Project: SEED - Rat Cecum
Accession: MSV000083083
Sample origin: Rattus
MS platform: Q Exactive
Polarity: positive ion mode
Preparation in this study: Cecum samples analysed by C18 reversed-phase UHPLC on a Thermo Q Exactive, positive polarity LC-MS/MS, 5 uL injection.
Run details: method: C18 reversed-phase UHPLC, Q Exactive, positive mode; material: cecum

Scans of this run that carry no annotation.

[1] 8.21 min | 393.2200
Big peaks (over 30%): 347.1898 329.1764 | Mid-size peaks (10 to 30%): 311.1670 309.1501 | Small peaks (up to 10%): 330.1798 327.1602 307.1354 140.0569

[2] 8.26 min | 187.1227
Big peaks (over 30%): 187.1226 | Small peaks (up to 10%): 172.0984 122.9642 88.0214 83.0858

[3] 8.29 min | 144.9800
Big peaks (over 30%): 121.9661 | Mid-size peaks (10 to 30%): 103.9555 62.9294

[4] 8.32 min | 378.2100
Big peaks (over 30%): 355.1920 337.1821 335.1661 | Small peaks (up to 10%): 356.1975 338.1858 336.1692 333.1495 331.1418 181.8631 179.1168

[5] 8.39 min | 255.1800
Big peaks (over 30%): 189.9056 164.8783

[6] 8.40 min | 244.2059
Big peaks (over 30%): 244.2079 | Small peaks (up to 10%): 94.8780 53.9933

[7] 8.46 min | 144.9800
Big peaks (over 30%): 121.9661 | Mid-size peaks (10 to 30%): 103.9555 62.9294 | Small peaks (up to 10%): 144.9824

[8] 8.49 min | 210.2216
Big peaks (over 30%): 210.2212 146.9613 128.9506 | Mid-size peaks (10 to 30%): 119.9572 | Small peaks (up to 10%): 171.8967 152.0066 151.0481 72.9374

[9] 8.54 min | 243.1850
Big peaks (over 30%): 243.1854 | Mid-size peaks (10 to 30%): 184.8887 | Small peaks (up to 10%): 117.0331 111.9898 52.9352

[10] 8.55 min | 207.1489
Big peaks (over 30%): 207.1490 133.9745 115.9640 | Mid-size peaks (10 to 30%): 184.0011 148.1120 | Small peaks (up to 10%): 165.9909 162.1284

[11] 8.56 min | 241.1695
Big peaks (over 30%): 241.1698 | Mid-size peaks (10 to 30%): 240.1740 | Small peaks (up to 10%): 241.2240 241.1482 240.1514

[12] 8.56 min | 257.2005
Big peaks (over 30%): 257.2009 | Small peaks (up to 10%): 198.1273 173.9892 95.8878
